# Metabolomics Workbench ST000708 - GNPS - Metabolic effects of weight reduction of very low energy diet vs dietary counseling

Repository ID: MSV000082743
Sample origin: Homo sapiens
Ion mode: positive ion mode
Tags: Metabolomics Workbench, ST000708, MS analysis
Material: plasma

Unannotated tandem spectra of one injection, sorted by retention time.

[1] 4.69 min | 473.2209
(147.0192 | 9), (147.1164 | 4), (165.0303 | 4), (229.0004 | 4), (305.0328 | 4), (361.0952 | 11), (417.1589 | 100), (473.2200 | 49)

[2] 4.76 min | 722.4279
(102.1285 | 21), (509.1855 | 4), (565.2450 | 3), (621.3098 | 51), (722.4253 | 100)

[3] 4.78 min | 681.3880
(223.0507 | 4), (271.2057 | 5), (279.1137 | 6), (335.1771 | 9), (453.1222 | 10), (509.1844 | 35), (565.2475 | 33), (621.3095 | 100)

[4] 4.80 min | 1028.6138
(509.1834 | 6), (565.2482 | 8), (621.3100 | 100), (638.3365 | 35), (1028.6174 | 12)

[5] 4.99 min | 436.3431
(57.0732 | 10), (71.0889 | 7), (113.1378 | 4), (127.1439 | 4), (149.0238 | 71), (167.0360 | 8), (271.9866 | 8), (275.1543 | 9), (275.1725 | 6), (279.1489 | 5), (391.2840 | 50), (418.3647 | 4), (419.3085 | 40), (419.3296 | 25), (419.3902 | 4), (436.3484 | 100)

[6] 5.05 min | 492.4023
(60.0835 | 3), (100.1137 | 7), (101.1162 | 5), (102.1277 | 100), (149.0208 | 4), (251.0475 | 9), (307.1102 | 10), (363.1754 | 23), (419.2361 | 11), (475.2926 | 28), (492.4011 | 76)

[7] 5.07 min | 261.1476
(98.9749 | 100), (99.9788 | 25), (140.0028 | 50), (141.0071 | 26), (158.9949 | 34), (159.0326 | 50), (159.9908 | 41), (160.0386 | 32), (200.0584 | 5), (200.9757 | 5), (201.0088 | 10), (201.0632 | 49)

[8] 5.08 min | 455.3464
(414.2676 | 100)

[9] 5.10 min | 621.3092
(213.1687 | 1), (215.1340 | 1), (223.0536 | 3), (271.2000 | 1), (279.1125 | 6), (433.1443 | 3), (453.1071 | 7), (453.1219 | 1), (453.1435 | 1), (483.3064 | 4), (509.1710 | 6), (509.1955 | 17), (526.2164 | 1), (526.2390 | 5), (538.2699 | 8), (561.3336 | 14), (565.2305 | 8), (565.2491 | 11), (590.1631 | 1), (621.3168 | 100)

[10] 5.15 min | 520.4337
(88.1136 | 81), (102.1290 | 7), (184.0739 | 3), (281.0471 | 2), (363.1662 | 4), (371.0974 | 6), (447.2667 | 9), (460.3780 | 3), (460.4174 | 3), (503.3247 | 23), (520.4350 | 100)

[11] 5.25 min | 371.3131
(59.0638 | 8), (88.1115 | 2), (101.0610 | 10), (111.0442 | 10), (129.0575 | 34), (147.0643 | 14), (147.0711 | 5), (173.1286 | 2), (174.1290 | 12), (191.1806 | 7), (241.1754 | 4), (241.1995 | 10), (259.1884 | 4), (266.9935 | 15), (267.0179 | 4), (270.1371 | 13), (312.1550 | 20), (354.2361 | 7), (354.3735 | 2), (371.3186 | 100)

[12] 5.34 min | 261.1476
(71.9585 | 5), (98.9745 | 100), (99.9763 | 13), (140.0056 | 21), (140.0392 | 5), (140.9661 | 17), (141.0020 | 23), (141.0367 | 9), (158.9940 | 20), (159.0336 | 19), (159.9971 | 15), (160.0339 | 25), (178.0613 | 7), (201.0150 | 18), (201.0605 | 26), (220.0892 | 3), (244.1986 | 7)

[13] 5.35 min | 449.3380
(59.0629 | 49), (350.3251 | 2), (350.3690 | 6), (449.3437 | 100)

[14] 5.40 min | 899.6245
(100.1122 | 7), (341.3382 | 1), (507.2268 | 3), (627.5097 | 1), (627.5398 | 4), (899.6252 | 100)

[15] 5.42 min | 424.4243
(59.0615 | 85), (69.0724 | 5), (88.1119 | 5), (101.0650 | 13), (133.0991 | 9), (162.9389 | 7), (239.1480 | 73), (355.2500 | 22), (364.2403 | 7), (364.2587 | 41), (407.3386 | 100)

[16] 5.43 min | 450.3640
(59.0638 | 100), (60.0674 | 18), (60.0881 | 30), (88.1123 | 6), (149.0232 | 18), (155.0690 | 8), (341.0148 | 4), (365.0929 | 17), (367.2049 | 17), (433.3261 | 38), (433.3466 | 5)

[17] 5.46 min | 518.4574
(88.1142 | 37), (88.1325 | 1), (431.3558 | 14), (518.4547 | 100)

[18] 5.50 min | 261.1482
(98.9762 | 100), (99.9783 | 13), (139.9987 | 24), (140.0404 | 6), (141.0029 | 11), (141.0515 | 8), (158.9945 | 28), (159.0256 | 9), (159.9935 | 9), (160.0093 | 4), (160.0343 | 18), (201.0659 | 10), (244.1199 | 11)

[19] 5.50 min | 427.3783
(121.1064 | 4), (139.1136 | 34), (185.1144 | 100), (203.1249 | 20), (315.2442 | 43), (427.3837 | 92)

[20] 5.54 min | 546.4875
(100.1124 | 84), (101.9732 | 3), (429.3777 | 4), (447.3438 | 4), (546.4879 | 100)

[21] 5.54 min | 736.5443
(184.0738 | 2), (275.2538 | 1), (449.2570 | 1), (502.3133 | 1), (508.3432 | 1), (547.4697 | 11), (553.4796 | 6), (553.5066 | 2), (595.4682 | 12), (617.1932 | 1), (618.1762 | 1), (677.4578 | 2), (677.4787 | 5), (736.5450 | 100)

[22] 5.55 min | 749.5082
(104.1223 | 1), (184.0715 | 4), (313.2790 | 2), (339.2681 | 1), (339.2954 | 1), (450.2987 | 13), (478.3057 | 2), (502.3256 | 16), (502.3655 | 4), (502.3836 | 1), (547.4653 | 7), (566.5004 | 2), (635.4031 | 1), (635.4244 | 7), (690.4838 | 6), (747.1417 | 1), (749.5119 | 100)

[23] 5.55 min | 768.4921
(131.0803 | 1), (162.9550 | 1), (184.0706 | 3), (203.1791 | 1), (269.2233 | 1), (310.2744 | 2), (361.2731 | 13), (583.5139 | 1), (627.5222 | 1), (709.4260 | 14), (750.4961 | 1), (766.0826 | 1), (768.4977 | 100)

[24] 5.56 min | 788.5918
(184.0727 | 13), (603.5258 | 7), (730.5357 | 100), (788.5837 | 28)

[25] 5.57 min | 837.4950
(569.4528 | 7), (651.5315 | 3), (652.5366 | 32), (693.4461 | 13), (752.5130 | 83), (837.4995 | 100)

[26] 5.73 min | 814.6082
(184.0715 | 13), (629.5324 | 3), (756.5526 | 100), (814.6021 | 21)

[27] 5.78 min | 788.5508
(125.0028 | 1), (184.0728 | 17), (313.2370 | 2), (603.5356 | 13), (604.4908 | 1), (647.4940 | 2), (647.5245 | 1), (728.5803 | 1), (729.4860 | 2), (729.5128 | 1), (730.5336 | 5), (780.5745 | 1), (786.0552 | 1), (786.0908 | 1), (788.5523 | 100)

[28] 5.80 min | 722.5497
(184.0752 | 1), (264.2825 | 1), (280.2610 | 2), (281.2633 | 1), (360.2612 | 1), (462.8003 | 2), (502.4966 | 9), (503.4960 | 1), (520.5048 | 10), (607.5518 | 1), (638.4229 | 1), (656.4275 | 1), (682.4269 | 2), (682.4532 | 2), (692.9989 | 2), (693.0176 | 2), (693.5161 | 3), (704.5518 | 1), (720.1509 | 1), (720.2549 | 1), (722.5489 | 100)

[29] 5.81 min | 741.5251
(162.9561 | 1), (184.0716 | 4), (444.1999 | 1), (444.2243 | 1), (472.2367 | 1), (500.3182 | 1), (503.2863 | 1), (542.4774 | 1), (543.4843 | 1), (551.5041 | 2), (552.5053 | 14), (558.4646 | 2), (596.4719 | 1), (600.4912 | 1), (626.5308 | 2), (666.4817 | 2), (667.5007 | 1), (682.4525 | 19), (703.5828 | 3), (704.5723 | 3), (719.4567 | 1), (720.4524 | 1), (722.5504 | 1), (723.5508 | 1), (724.5019 | 1), (724.5437 | 1), (725.5573 | 5), (726.5603 | 5), (741.5323 | 100)

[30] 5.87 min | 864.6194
(184.0726 | 6), (522.5254 | 4), (603.5319 | 24), (604.5352 | 100), (651.5333 | 8), (806.5673 | 83), (846.5670 | 3), (864.6205 | 31)

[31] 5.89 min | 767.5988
(577.5209 | 11), (578.5215 | 100), (750.5323 | 12)

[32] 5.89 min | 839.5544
(652.5372 | 18), (653.5422 | 14), (654.5429 | 82), (756.5545 | 3), (781.5490 | 3), (839.5536 | 100)

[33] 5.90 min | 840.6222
(184.0726 | 12), (655.5483 | 6), (782.5663 | 100)

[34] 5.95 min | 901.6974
(280.9638 | 5), (341.3163 | 7), (353.0371 | 32), (455.1988 | 7), (561.2195 | 18), (621.2604 | 5), (627.5267 | 39), (628.5410 | 40), (754.4592 | 14), (784.5795 | 22), (802.6147 | 11), (841.4547 | 36), (841.4890 | 11), (841.5402 | 17), (841.5811 | 17), (883.4564 | 46), (901.7009 | 100)

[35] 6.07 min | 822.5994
(184.0727 | 12), (385.2764 | 2), (386.2749 | 3), (387.2804 | 2), (629.5504 | 4), (740.5685 | 1), (764.5575 | 32), (819.9428 | 1), (822.5904 | 100)

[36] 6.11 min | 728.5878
(184.0726 | 100), (556.5093 | 10), (587.5031 | 4), (669.4974 | 4), (680.4957 | 17), (681.5047 | 3), (717.5923 | 38), (718.6038 | 5)

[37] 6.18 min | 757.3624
(184.0726 | 100), (185.0761 | 7), (575.4822 | 20)

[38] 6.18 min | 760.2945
(124.9997 | 5), (184.0728 | 100), (185.0756 | 47), (186.0771 | 21), (758.1487 | 11)

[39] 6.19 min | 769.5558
(184.0732 | 22), (502.3315 | 4), (597.4844 | 13), (721.4742 | 13), (758.5667 | 100), (759.5724 | 18)

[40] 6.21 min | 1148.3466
(184.0714 | 6), (597.4847 | 6), (721.4771 | 8), (758.5684 | 63), (759.5697 | 14), (780.5468 | 100), (781.5474 | 16), (1148.3324 | 36)
